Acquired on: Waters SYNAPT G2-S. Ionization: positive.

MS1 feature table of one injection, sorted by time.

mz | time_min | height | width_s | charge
896.462 | 9.06 | 3.6e3 | 3 | -
311.256 | 9.06 | 3.2e3 | 4 | -
465.379 | 9.06 | 2.1e3 | 4 | -
333.300 | 9.06 | 1.9e3 | 3 | -
171.139 | 9.06 | 1.8e3 | 4 | -
355.283 | 9.06 | 1.6e3 | 9 | 1
459.308 | 9.06 | 1.2e3 | 6 | -
399.308 | 9.06 | 1.2e3 | 6 | -
151.097 | 9.06 | 1.1e3 | 4 | -
415.282 | 9.06 | 9.9e2 | 4 | -
371.256 | 9.06 | 9.7e2 | 5 | -
133.086 | 9.06 | 9.7e2 | 10 | -
386.397 | 9.06 | 6.0e2 | 4 | -
503.335 | 9.06 | 4.0e2 | 13 | -
505.180 | 9.07 | 6.6e2 | 15 | -
301.075 | 9.07 | 4.8e2 | 17 | -
270.279 | 9.09 | 6.3e3 | 4 | -
788.609 | 9.09 | 1.2e3 | 4 | 1
411.395 | 9.09 | 8.5e2 | 9 | -
864.665 | 9.09 | 8.0e2 | 7 | -
427.246 | 9.09 | 6.3e2 | 12 | -
402.358 | 9.09 | 4.7e2 | 35 | -
658.521 | 9.09 | 4.1e2 | 6 | -
814.575 | 9.11 | 1.4e3 | 8 | -
282.278 | 9.11 | 1.3e3 | 4 | -
395.206 | 9.11 | 8.9e2 | 19 | -
794.636 | 9.11 | 7.8e2 | 13 | -
371.126 | 9.11 | 7.6e2 | 9 | -
544.457 | 9.11 | 7.1e2 | 14 | -
535.249 | 9.11 | 6.5e2 | 5 | -
251.047 | 9.11 | 6.1e2 | 10 | -
750.608 | 9.11 | 5.3e2 | 30 | -
355.153 | 9.11 | 4.8e2 | 10 | -
484.253 | 9.11 | 4.5e2 | 27 | -
194.118 | 9.11 | 3.9e2 | 52 | -
792.589 | 9.13 | 5.1e3 | 6 | 1
279.093 | 9.13 | 1.7e3 | 34 | 1
325.213 | 9.13 | 1.0e3 | 6 | -
516.425 | 9.13 | 7.9e2 | 6 | -
818.605 | 9.13 | 7.4e2 | 14 | 1
236.168 | 9.13 | 6.8e2 | 12 | -
818.357 | 9.13 | 5.7e2 | 9 | -
489.281 | 9.13 | 5.5e2 | 13 | -
399.251 | 9.13 | 4.8e2 | 6 | -
150.113 | 9.13 | 3.8e2 | 18 | -
908.693 | 9.13 | 3.7e2 | 9 | -
695.592 | 9.13 | 3.6e2 | 12 | -
820.650 | 9.14 | 1.5e3 | 20 | 1
376.319 | 9.14 | 6.7e2 | 5 | -
451.303 | 9.14 | 6.4e2 | 7 | -
473.265 | 9.14 | 4.6e2 | 20 | -
550.342 | 9.14 | 4.6e2 | 23 | -
557.407 | 9.14 | 4.5e2 | 45 | -
467.275 | 9.14 | 3.8e2 | 11 | -
826.627 | 9.14 | 3.6e2 | 13 | -
577.445 | 9.14 | 3.5e2 | 18 | -
521.381 | 9.17 | 1.5e3 | 28 | -
776.623 | 9.17 | 1.1e3 | 11 | -
732.511 | 9.17 | 9.4e2 | 35 | -
393.241 | 9.17 | 5.9e2 | 9 | -
335.124 | 9.17 | 5.7e2 | 20 | -
575.244 | 9.17 | 4.8e2 | 21 | -
607.457 | 9.17 | 3.9e2 | 6 | -
747.557 | 9.17 | 3.8e2 | 16 | -
441.319 | 9.17 | 3.7e2 | 10 | -
325.271 | 9.19 | 2.2e3 | 5 | 1
908.705 | 9.19 | 6.7e2 | 9 | 1
550.415 | 9.19 | 5.7e2 | 10 | -
701.531 | 9.19 | 4.6e2 | 6 | -
538.359 | 9.19 | 4.5e2 | 27 | -
463.297 | 9.19 | 3.8e2 | 6 | -
857.698 | 9.19 | 3.8e2 | 15 | -
457.294 | 9.19 | 3.6e2 | 11 | -
848.629 | 9.21 | 1.2e3 | 7 | -
297.240 | 9.21 | 7.1e2 | 9 | -
832.599 | 9.21 | 7.1e2 | 7 | 1
415.154 | 9.21 | 6.0e2 | 9 | -
489.290 | 9.21 | 5.7e2 | 17 | -
591.218 | 9.21 | 5.5e2 | 21 | -
430.389 | 9.21 | 4.9e2 | 40 | -
355.070 | 9.21 | 4.9e2 | 10 | -
512.380 | 9.21 | 4.0e2 | 18 | -
788.571 | 9.22 | 1.4e3 | 8 | 1
658.511 | 9.22 | 5.5e2 | 7 | -
841.583 | 9.22 | 4.5e2 | 18 | -
781.578 | 9.22 | 4.5e2 | 9 | -
439.194 | 9.22 | 3.7e2 | 32 | -
494.350 | 9.22 | 3.7e2 | 25 | -
716.550 | 9.24 | 3.3e3 | 3 | -
744.545 | 9.24 | 2.5e3 | 6 | 1
700.520 | 9.24 | 2.4e3 | 7 | 1
760.578 | 9.24 | 2.4e3 | 3 | 1
381.276 | 9.24 | 1.4e3 | 6 | -
846.650 | 9.24 | 1.4e3 | 3 | 1
256.265 | 9.24 | 6.9e2 | 5 | -
551.351 | 9.24 | 6.6e2 | 5 | -
718.564 | 9.24 | 5.5e2 | 8 | -
399.179 | 9.24 | 4.8e2 | 12 | -
826.612 | 9.24 | 3.8e2 | 11 | -
283.175 | 9.24 | 3.6e2 | 9 | -
672.525 | 9.26 | 4.3e3 | 4 | -
283.263 | 9.26 | 2.0e3 | 9 | 1
902.637 | 9.26 | 1.6e3 | 5 | 1
373.121 | 9.26 | 1.2e3 | 13 | 1
319.285 | 9.26 | 1.1e3 | 9 | -
341.266 | 9.26 | 6.6e2 | 8 | -
689.530 | 9.26 | 6.2e2 | 24 | -
357.239 | 9.26 | 6.1e2 | 8 | -
776.533 | 9.26 | 5.8e2 | 24 | -
566.385 | 9.26 | 5.6e2 | 19 | -
946.668 | 9.26 | 5.1e2 | 5 | 1
688.521 | 9.26 | 5.0e2 | 15 | -
536.612 | 9.26 | 4.8e2 | 10 | -
721.449 | 9.26 | 4.6e2 | 7 | -
628.499 | 9.27 | 5.9e3 | 4 | -
814.587 | 9.27 | 5.0e3 | 6 | 1
858.614 | 9.27 | 3.2e3 | 6 | 1
656.494 | 9.27 | 2.5e3 | 8 | 1
612.467 | 9.27 | 1.8e3 | 8 | 1
357.147 | 9.27 | 1.4e3 | 9 | 1
250.178 | 9.27 | 1.2e3 | 11 | -
568.443 | 9.27 | 1.2e3 | 6 | -
589.371 | 9.27 | 1.1e3 | 6 | -
573.396 | 9.27 | 9.8e2 | 5 | -
529.371 | 9.27 | 9.3e2 | 5 | -
551.413 | 9.27 | 7.9e2 | 6 | -
633.392 | 9.27 | 6.9e2 | 4 | -
266.172 | 9.27 | 5.5e2 | 8 | -
820.556 | 9.27 | 5.4e2 | 5 | -
835.517 | 9.27 | 5.3e2 | 7 | -
362.304 | 9.27 | 4.4e2 | 6 | -
237.149 | 9.27 | 4.4e2 | 6 | -
221.174 | 9.27 | 4.1e2 | 8 | -
661.450 | 9.27 | 4.0e2 | 9 | -
705.516 | 9.27 | 3.6e2 | 14 | -
770.561 | 9.29 | 6.5e3 | 6 | 1
584.473 | 9.29 | 5.0e3 | 4 | -
540.446 | 9.29 | 5.0e3 | 3 | 1
617.421 | 9.29 | 7.3e2 | 6 | -
389.095 | 9.29 | 7.0e2 | 10 | -
401.266 | 9.29 | 6.6e2 | 15 | -
459.178 | 9.29 | 6.5e2 | 7 | -
124.087 | 9.29 | 6.3e2 | 60 | -
365.135 | 9.29 | 5.5e2 | 37 | -
797.557 | 9.29 | 4.9e2 | 15 | -
215.126 | 9.29 | 4.2e2 | 16 | -
577.368 | 9.29 | 4.2e2 | 5 | -
496.420 | 9.31 | 5.8e3 | 4 | 1
309.279 | 9.31 | 4.5e3 | 7 | 1
363.310 | 9.31 | 2.0e3 | 9 | 1
600.468 | 9.31 | 1.6e3 | 7 | 1
747.464 | 9.31 | 1.6e3 | 6 | 1
511.359 | 9.31 | 1.4e3 | 4 | 1
550.429 | 9.31 | 1.1e3 | 7 | -
709.505 | 9.31 | 1.0e3 | 5 | 1
644.494 | 9.31 | 9.1e2 | 6 | -
517.345 | 9.31 | 8.0e2 | 7 | -
791.489 | 9.31 | 7.9e2 | 10 | -
527.334 | 9.31 | 6.4e2 | 7 | -
385.291 | 9.31 | 5.7e2 | 9 | -
177.112 | 9.31 | 5.4e2 | 14 | -
753.535 | 9.31 | 4.8e2 | 6 | -
731.488 | 9.31 | 4.4e2 | 9 | -
391.342 | 9.33 | 7.5e3 | 4 | -
638.483 | 9.33 | 7.2e3 | 8 | 1
555.387 | 9.33 | 3.8e3 | 4 | 1
435.368 | 9.33 | 3.4e3 | 4 | -
594.458 | 9.33 | 3.4e3 | 6 | 1
599.413 | 9.33 | 3.3e3 | 4 | 1
512.416 | 9.33 | 3.2e3 | 9 | 1
615.387 | 9.33 | 3.1e3 | 4 | 1
659.412 | 9.33 | 2.7e3 | 6 | 1
452.394 | 9.33 | 2.7e3 | 3 | -
621.457 | 9.33 | 2.3e3 | 6 | 1
577.431 | 9.33 | 2.2e3 | 6 | 1
556.442 | 9.33 | 2.2e3 | 8 | 1
643.438 | 9.33 | 2.1e3 | 6 | -
703.439 | 9.33 | 2.1e3 | 6 | 1
571.360 | 9.33 | 2.1e3 | 4 | -
151.097 | 9.33 | 1.9e3 | 4 | -
369.297 | 9.33 | 1.8e3 | 4 | -
665.484 | 9.33 | 1.7e3 | 6 | 1
533.405 | 9.33 | 1.4e3 | 4 | -
424.363 | 9.33 | 1.3e3 | 8 | 1
407.335 | 9.33 | 1.3e3 | 7 | -
687.465 | 9.33 | 1.0e3 | 8 | -
195.123 | 9.33 | 1.0e3 | 6 | -
547.233 | 9.33 | 8.2e2 | 14 | -
503.205 | 9.33 | 7.9e2 | 8 | -
380.336 | 9.33 | 5.8e2 | 7 | -
635.281 | 9.33 | 5.1e2 | 5 | -
732.490 | 9.33 | 4.9e2 | 5 | -
407.337 | 9.34 | 1.4e3 | 10 | 1
489.318 | 9.34 | 1.1e3 | 7 | -
533.343 | 9.34 | 8.8e2 | 6 | -
451.363 | 9.34 | 8.5e2 | 8 | -
591.256 | 9.34 | 8.0e2 | 12 | -
575.285 | 9.34 | 7.9e2 | 6 | -
457.327 | 9.34 | 7.8e2 | 6 | -
531.258 | 9.34 | 7.8e2 | 10 | -
